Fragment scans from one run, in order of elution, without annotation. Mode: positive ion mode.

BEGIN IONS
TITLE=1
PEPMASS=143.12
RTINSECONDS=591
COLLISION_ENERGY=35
97.21 78
115.22 58
122.53 146
125.16 999
END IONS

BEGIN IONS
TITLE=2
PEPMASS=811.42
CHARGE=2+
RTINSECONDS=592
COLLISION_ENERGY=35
666.12 147
680.12 619
680.94 138
722.60 151
736.31 415
736.95 999
788.22 217
793.58 106
1065.45 65
1066.44 70
1164.54 146
1165.50 185
1221.50 60
1222.54 68
END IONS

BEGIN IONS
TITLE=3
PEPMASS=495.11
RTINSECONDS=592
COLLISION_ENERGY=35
182.16 144
184.44 186
225.08 194
279.13 148
315.20 158
319.00 610
328.69 162
333.13 999
353.05 333
381.16 141
396.61 210
414.53 200
434.70 230
449.07 558
END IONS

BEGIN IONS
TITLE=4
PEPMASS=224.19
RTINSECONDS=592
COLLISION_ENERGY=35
154.30 64
177.85 56
183.06 332
196.12 42
207.01 999
208.10 122
214.93 53
END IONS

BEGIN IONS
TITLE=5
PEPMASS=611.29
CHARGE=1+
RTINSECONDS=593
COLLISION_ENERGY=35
195.17 115
196.22 95
366.23 101
367.23 69
368.17 76
397.28 293
398.25 580
399.19 722
436.23 79
438.23 122
448.18 152
449.25 633
450.27 999
579.22 387
END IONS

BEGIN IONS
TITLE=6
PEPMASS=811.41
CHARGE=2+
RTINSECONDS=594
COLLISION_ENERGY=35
666.32 217
680.18 521
680.95 146
722.92 184
728.04 60
736.35 129
736.99 999
737.89 60
788.45 229
793.58 88
1066.38 73
1164.70 98
1165.53 178
1222.58 86
END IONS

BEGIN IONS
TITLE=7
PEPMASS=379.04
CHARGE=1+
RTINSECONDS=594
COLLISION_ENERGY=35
310.03 309
311.02 999
END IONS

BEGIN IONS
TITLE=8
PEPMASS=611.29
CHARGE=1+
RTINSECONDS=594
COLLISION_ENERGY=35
195.15 102
196.18 84
236.12 90
237.25 75
366.31 141
397.19 389
398.21 706
399.32 858
437.24 108
438.29 128
448.27 211
449.24 734
450.22 999
579.23 536
END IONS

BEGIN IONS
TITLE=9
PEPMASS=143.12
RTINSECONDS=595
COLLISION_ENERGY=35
97.27 71
115.26 65
122.67 85
125.17 999
END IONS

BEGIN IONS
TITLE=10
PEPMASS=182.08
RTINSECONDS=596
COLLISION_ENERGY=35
136.24 252
165.09 999
END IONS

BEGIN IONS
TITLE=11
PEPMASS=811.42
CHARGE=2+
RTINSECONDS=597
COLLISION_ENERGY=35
666.17 182
679.85 135
680.50 531
722.84 140
736.76 999
737.44 343
788.46 279
793.56 80
794.17 67
1065.54 63
1066.57 65
1164.48 89
1165.49 266
1222.58 79
END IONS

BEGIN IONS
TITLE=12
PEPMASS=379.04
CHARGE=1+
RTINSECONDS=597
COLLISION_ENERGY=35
309.98 325
310.97 999
END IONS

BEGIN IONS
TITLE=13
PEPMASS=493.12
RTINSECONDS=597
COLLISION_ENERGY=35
245.28 389
249.20 610
255.21 243
294.92 270
308.21 277
321.42 234
342.13 315
346.23 369
347.24 287
360.07 999
412.18 229
457.18 274
475.30 692
484.32 244
END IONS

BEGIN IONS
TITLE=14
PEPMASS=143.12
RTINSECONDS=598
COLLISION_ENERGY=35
97.30 52
115.06 42
125.16 999
END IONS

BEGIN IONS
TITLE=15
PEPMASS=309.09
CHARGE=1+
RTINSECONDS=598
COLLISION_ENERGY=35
162.14 298
163.15 294
179.12 997
180.09 999
233.10 115
234.09 291
291.09 115
END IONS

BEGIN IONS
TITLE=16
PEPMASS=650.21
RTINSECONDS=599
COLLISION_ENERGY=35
253.27 270
261.96 382
303.47 356
308.29 219
346.37 315
351.99 879
389.10 392
431.44 999
457.10 950
517.93 250
519.29 411
528.90 165
622.23 537
633.05 772
END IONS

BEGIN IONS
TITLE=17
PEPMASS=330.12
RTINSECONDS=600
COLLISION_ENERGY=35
150.18 579
168.12 999
END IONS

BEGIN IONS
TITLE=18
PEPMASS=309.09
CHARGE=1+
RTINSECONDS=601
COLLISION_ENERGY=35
162.13 325
163.16 278
179.13 999
180.14 999
233.12 84
234.07 254
291.05 135
END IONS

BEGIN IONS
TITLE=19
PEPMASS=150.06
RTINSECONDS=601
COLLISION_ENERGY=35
104.17 327
133.19 999
END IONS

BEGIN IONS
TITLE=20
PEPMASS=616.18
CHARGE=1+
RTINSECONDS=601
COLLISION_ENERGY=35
308.16 245
309.12 310
405.99 159
422.97 694
424.01 999
END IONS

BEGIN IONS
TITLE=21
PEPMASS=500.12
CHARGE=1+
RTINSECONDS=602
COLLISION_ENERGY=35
154.06 165
204.06 262
234.36 193
240.83 76
252.20 111
315.02 523
332.04 196
355.54 95
367.75 207
441.08 76
481.98 999
483.27 497
END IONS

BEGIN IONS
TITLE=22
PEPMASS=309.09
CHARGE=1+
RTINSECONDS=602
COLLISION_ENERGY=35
162.15 283
163.19 233
179.14 999
180.10 939
212.41 276
213.21 50
233.04 92
234.08 223
291.09 117
END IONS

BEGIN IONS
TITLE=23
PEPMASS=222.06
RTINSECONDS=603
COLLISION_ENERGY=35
113.10 92
152.13 152
169.15 72
186.93 999
204.15 142
204.90 88
END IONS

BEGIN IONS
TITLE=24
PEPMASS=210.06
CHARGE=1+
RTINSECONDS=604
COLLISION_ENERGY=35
175.05 56
193.00 999
END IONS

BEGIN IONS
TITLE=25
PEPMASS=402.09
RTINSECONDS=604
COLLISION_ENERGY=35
152.30 51
198.21 999
240.24 165
366.91 48
371.43 57
385.04 111
393.16 85
END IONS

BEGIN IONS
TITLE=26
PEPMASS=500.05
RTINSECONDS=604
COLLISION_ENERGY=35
301.85 392
307.51 648
353.72 251
364.94 202
403.47 117
404.16 244
413.04 999
454.03 894
482.00 589
END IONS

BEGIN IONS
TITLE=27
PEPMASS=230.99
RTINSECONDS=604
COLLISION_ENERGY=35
116.37 59
127.07 83
132.18 79
160.14 87
163.16 61
185.21 99
188.72 56
195.32 109
196.24 108
199.17 128
203.03 99
212.24 102
213.20 999
214.25 143
END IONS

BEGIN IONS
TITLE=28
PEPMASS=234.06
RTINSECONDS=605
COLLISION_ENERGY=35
122.30 94
134.30 220
145.04 126
148.32 262
149.23 114
171.18 99
188.07 193
190.26 232
206.19 272
211.23 180
215.15 170
216.20 999
217.20 103
225.28 119
END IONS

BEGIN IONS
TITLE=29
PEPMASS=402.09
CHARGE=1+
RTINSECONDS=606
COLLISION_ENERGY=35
152.18 193
181.15 116
198.18 999
217.24 60
240.24 202
269.12 60
275.94 88
380.43 70
385.09 50
END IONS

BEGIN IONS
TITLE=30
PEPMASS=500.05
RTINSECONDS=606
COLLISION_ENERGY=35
168.95 210
182.09 431
279.38 199
367.94 289
443.40 739
456.22 254
482.13 999
END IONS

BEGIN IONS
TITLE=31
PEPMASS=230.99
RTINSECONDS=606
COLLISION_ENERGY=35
127.77 114
130.27 74
135.12 73
154.50 117
171.26 150
185.24 274
185.98 112
186.90 189
195.22 110
196.16 197
203.17 70
212.40 462
213.07 999
215.58 70
END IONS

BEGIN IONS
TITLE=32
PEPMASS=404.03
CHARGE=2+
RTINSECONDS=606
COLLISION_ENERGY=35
135.11 47
152.11 54
181.25 40
198.24 357
308.02 999
385.09 52
386.21 79
423.12 50
END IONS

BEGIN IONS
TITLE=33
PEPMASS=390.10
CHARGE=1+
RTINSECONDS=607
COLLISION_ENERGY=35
152.24 67
181.16 88
198.08 999
END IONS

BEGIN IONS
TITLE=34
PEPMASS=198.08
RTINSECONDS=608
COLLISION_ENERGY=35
152.18 427
181.08 999
END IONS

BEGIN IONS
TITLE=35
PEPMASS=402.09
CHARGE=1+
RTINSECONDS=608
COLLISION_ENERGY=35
139.26 43
152.29 55
181.20 97
198.20 999
END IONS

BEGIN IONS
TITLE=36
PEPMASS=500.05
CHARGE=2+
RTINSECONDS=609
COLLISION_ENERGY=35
198.21 647
200.10 416
208.32 308
231.36 221
242.39 351
253.44 177
366.13 360
408.10 216
409.43 532
438.51 177
471.55 999
482.01 697
600.07 360
681.06 189
END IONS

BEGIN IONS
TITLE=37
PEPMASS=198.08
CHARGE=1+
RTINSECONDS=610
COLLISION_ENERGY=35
152.15 417
181.08 999
END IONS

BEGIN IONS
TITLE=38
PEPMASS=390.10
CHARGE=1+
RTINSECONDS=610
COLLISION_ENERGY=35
152.22 56
181.16 72
198.14 999
END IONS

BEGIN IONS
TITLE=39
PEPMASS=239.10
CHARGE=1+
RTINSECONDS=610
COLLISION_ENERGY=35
119.37 190
133.25 482
136.23 388
137.02 193
163.11 374
181.16 145
193.25 505
203.16 221
207.08 245
208.12 384
209.28 276
211.15 171
221.20 999
222.13 204
END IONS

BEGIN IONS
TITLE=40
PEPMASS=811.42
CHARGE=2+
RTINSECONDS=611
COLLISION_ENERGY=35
666.45 130
680.31 716
722.67 146
728.07 78
736.76 999
737.37 288
737.99 57
788.48 276
793.67 124
1066.45 77
1164.49 100
1165.51 209
1166.58 61
1222.54 104
END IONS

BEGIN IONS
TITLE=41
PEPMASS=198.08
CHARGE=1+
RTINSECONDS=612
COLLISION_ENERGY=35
152.18 441
181.08 999
END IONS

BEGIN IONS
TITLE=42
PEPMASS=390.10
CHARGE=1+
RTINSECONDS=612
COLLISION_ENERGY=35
152.28 59
181.19 72
198.10 999
END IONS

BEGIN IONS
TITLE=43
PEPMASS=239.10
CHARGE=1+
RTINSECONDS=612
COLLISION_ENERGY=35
89.42 168
133.29 411
137.40 149
169.22 137
183.29 121
193.16 257
194.51 178
198.11 123
203.38 341
208.13 289
209.08 359
218.41 166
221.09 999
222.07 196
END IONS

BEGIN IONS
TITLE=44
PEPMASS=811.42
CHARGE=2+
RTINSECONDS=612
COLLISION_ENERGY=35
666.21 144
680.21 588
681.00 174
722.79 140
728.15 69
736.41 246
737.06 999
788.45 224
793.27 55
793.94 65
1066.39 69
1164.56 103
1165.56 198
1222.56 111
END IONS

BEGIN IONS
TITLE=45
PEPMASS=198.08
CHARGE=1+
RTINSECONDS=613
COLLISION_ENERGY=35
152.15 443
181.08 999
END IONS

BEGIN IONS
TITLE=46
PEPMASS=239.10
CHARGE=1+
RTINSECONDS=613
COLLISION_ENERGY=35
89.23 185
119.32 102
121.26 108
133.18 316
157.23 128
168.23 146
179.19 180
193.39 154
195.09 131
197.19 145
202.96 229
207.10 187
208.24 173
221.17 999
END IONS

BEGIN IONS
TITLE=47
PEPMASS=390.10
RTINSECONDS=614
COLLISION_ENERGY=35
135.87 41
152.21 77
181.07 78
198.10 999
301.16 42
308.04 91
317.31 99
371.41 140
372.21 184
END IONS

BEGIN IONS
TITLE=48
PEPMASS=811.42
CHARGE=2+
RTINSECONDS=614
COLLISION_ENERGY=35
666.54 115
680.18 455
680.84 142
722.77 143
736.78 999
737.43 314
788.47 160
793.42 61
794.16 79
1066.48 70
1164.41 81
1165.50 231
1166.59 67
1222.48 86
END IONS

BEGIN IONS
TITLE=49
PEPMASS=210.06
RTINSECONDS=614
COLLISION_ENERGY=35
175.04 66
192.94 999
END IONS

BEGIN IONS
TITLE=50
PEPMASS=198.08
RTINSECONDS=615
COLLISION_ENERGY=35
152.18 437
181.10 999
END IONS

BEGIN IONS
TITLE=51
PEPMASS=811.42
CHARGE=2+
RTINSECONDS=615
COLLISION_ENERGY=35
666.20 110
680.22 552
680.93 112
722.98 180
727.91 60
736.77 999
737.45 342
788.27 136
788.88 85
793.45 82
1066.49 104
1164.53 85
1165.47 173
1222.46 83
END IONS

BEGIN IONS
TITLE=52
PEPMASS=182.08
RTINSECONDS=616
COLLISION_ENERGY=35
136.19 246
165.13 999
END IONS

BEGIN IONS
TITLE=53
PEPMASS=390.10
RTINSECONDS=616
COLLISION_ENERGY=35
152.11 62
163.33 64
198.13 999
228.59 55
301.24 394
307.92 292
316.20 49
318.68 77
328.07 83
348.30 58
349.44 88
355.97 51
372.21 410
376.00 73
END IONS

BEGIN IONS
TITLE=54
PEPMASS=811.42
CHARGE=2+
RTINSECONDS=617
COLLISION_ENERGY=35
665.89 50
666.54 135
680.24 466
681.00 82
722.84 148
736.76 999
737.45 343
788.29 180
788.97 86
793.68 96
1066.42 76
1164.47 91
1165.51 173
1222.54 98
END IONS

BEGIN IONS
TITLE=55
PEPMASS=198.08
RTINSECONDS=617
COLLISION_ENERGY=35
152.17 442
181.07 999
END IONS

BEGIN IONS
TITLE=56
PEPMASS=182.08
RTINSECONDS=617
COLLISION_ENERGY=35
136.21 282
165.11 999
END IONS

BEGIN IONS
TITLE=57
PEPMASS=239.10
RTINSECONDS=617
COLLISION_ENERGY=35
89.25 250
133.16 759
163.16 180
193.11 310
197.50 265
198.22 173
207.18 295
209.33 222
211.25 366
217.93 223
221.26 999
222.18 259
227.54 176
229.58 213
END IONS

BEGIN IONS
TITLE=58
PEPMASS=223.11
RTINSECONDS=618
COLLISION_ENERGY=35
137.32 74
149.21 49
152.20 999
153.23 459
165.22 51
177.11 298
187.06 126
193.24 60
195.11 154
200.07 70
205.22 460
206.17 56
207.19 665
214.15 50
END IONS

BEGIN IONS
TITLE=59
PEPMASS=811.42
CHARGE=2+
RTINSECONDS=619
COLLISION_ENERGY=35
666.55 84
680.13 378
680.86 117
722.79 116
736.90 999
737.88 50
788.30 96
788.97 50
793.67 69
1065.34 50
1066.44 66
1164.51 63
1165.45 125
1166.57 54
END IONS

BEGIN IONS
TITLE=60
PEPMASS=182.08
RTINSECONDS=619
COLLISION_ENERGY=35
136.19 245
165.18 999
END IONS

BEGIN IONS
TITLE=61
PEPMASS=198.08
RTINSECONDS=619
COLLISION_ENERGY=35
152.18 416
181.15 999
END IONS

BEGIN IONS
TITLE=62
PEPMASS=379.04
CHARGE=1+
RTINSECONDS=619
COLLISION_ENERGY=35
310.05 399
310.97 999
END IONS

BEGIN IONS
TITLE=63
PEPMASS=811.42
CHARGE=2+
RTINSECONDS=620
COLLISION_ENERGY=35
666.24 167
680.14 475
680.90 178
722.75 133
723.60 61
727.97 78
736.32 187
736.96 999
788.25 165
788.90 74
793.53 74
1066.39 88
1165.55 184
1222.53 83
END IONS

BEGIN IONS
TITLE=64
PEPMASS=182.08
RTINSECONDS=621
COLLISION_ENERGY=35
136.19 250
165.15 999
END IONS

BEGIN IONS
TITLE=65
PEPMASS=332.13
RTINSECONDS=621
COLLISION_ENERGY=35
152.19 71
170.16 82
314.15 999
END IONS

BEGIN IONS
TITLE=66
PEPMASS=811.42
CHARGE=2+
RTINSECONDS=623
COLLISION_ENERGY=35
666.37 198
680.17 610
680.91 196
723.06 203
728.07 76
736.80 999
737.48 394
788.46 249
793.50 63
1066.43 64
1164.64 124
1165.56 207
1166.54 69
1222.58 94
END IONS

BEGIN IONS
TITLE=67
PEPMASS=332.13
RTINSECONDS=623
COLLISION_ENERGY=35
152.18 67
170.26 84
314.16 999
END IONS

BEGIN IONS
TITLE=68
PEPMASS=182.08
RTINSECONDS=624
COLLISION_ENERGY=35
136.20 249
165.12 999
END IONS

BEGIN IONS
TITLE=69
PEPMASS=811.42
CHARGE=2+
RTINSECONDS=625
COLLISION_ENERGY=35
666.14 151
679.83 261
680.53 485
722.68 132
736.31 445
736.98 999
788.20 215
793.99 75
1065.53 84
1066.53 67
1164.60 155
1165.57 147
1221.59 76
1222.51 72
END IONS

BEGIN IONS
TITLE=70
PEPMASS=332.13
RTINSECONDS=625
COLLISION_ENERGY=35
152.12 72
170.25 75
314.13 999
END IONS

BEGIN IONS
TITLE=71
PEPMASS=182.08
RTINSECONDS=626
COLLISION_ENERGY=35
136.21 266
165.12 999
END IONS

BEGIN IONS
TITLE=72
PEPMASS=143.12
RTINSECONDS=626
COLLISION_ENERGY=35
97.27 87
102.20 56
115.21 45
122.20 72
125.18 999
END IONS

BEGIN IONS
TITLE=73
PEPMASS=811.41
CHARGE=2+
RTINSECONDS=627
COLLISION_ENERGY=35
666.48 118
680.39 530
722.98 124
728.40 56
736.92 999
737.91 44
788.43 190
793.65 83
1066.47 60
1164.54 49
1165.51 163
1166.64 50
1222.59 72
END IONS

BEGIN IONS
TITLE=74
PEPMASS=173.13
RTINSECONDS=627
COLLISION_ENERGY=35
59.36 132
99.22 104
114.67 125
117.25 338
127.14 393
130.15 164
131.27 403
132.12 334
145.31 454
150.40 106
153.08 101
155.19 999
156.22 402
164.23 166
END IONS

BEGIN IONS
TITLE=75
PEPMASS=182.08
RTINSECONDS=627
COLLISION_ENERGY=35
136.18 269
165.10 999
END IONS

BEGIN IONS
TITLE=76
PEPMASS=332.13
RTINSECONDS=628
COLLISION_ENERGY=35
152.24 65
170.17 76
314.15 999
END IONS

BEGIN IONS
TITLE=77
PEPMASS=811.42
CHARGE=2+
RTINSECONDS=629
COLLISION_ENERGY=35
666.24 149
680.39 720
722.78 120
736.76 999
737.44 298
788.37 128
789.09 128
793.33 60
793.94 81
1066.60 81
1164.48 81
1165.53 179
1166.56 55
1222.55 84
END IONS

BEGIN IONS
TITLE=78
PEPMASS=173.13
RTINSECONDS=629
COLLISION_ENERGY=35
59.41 191
114.88 124
116.51 174
117.26 225
127.23 291
130.25 248
131.18 510
132.14 414
145.23 583
150.09 177
152.36 180
155.17 999
156.26 592
164.52 169
END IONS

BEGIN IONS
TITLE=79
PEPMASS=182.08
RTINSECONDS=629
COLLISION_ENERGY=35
136.20 250
165.14 999
END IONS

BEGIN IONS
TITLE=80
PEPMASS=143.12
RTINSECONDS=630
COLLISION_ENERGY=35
97.24 96
102.21 65
115.09 46
122.22 151
125.16 999
END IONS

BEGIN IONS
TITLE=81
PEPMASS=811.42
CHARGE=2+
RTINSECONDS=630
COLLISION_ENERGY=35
666.07 133
680.29 579
681.00 109
722.92 169
728.00 55
736.74 999
737.42 280
788.50 272
793.57 82
1066.52 80
1164.57 98
1165.49 165
1166.53 58
1222.63 59
END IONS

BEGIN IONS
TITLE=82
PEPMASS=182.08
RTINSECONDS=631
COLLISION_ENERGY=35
136.19 238
165.14 999
END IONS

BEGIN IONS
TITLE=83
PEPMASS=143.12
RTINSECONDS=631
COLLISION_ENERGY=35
97.33 83
115.27 55
122.47 121
125.15 999
131.22 52
END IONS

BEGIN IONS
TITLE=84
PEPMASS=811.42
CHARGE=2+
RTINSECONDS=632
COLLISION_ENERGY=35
666.14 132
680.20 616
680.89 130
722.75 139
736.38 322
737.04 999
788.56 236
793.60 134
1065.46 64
1066.50 73
1164.58 120
1165.60 160
1221.52 60
1222.62 93
END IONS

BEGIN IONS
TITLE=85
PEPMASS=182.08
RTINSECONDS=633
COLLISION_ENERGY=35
136.19 263
165.11 999
END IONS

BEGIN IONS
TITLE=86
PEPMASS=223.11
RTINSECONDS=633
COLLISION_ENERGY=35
152.15 999
153.17 578
159.22 71
161.23 88
165.49 82
167.27 103
177.14 519
187.13 78
195.14 325
200.66 82
205.08 542
207.19 773
208.32 120
214.47 86
END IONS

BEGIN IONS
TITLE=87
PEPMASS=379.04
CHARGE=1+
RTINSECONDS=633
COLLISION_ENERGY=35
309.98 330
310.94 999
END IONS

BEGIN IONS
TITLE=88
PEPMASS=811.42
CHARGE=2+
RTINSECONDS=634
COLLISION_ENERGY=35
666.37 197
680.25 579
680.95 240
723.02 177
728.08 86
736.68 999
737.52 427
788.45 274
793.58 110
1066.48 81
1164.47 99
1165.48 235
1166.65 68
1222.57 104
END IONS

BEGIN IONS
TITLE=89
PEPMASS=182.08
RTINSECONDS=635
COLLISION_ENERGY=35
136.20 244
165.11 999
END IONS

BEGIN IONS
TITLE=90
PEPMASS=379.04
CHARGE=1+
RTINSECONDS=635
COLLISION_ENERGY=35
310.00 329
310.95 999
END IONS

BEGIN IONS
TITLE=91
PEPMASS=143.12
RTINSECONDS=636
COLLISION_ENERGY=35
97.23 71
121.98 59
122.77 66
125.18 999
END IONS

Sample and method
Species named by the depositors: Spinacia oleracea
Instrument: LTQ-FT (Thermo Fisher Scientific)
Run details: organism: Spinacia oleracea; tissue: leaf; cultivar: Nihon
Title: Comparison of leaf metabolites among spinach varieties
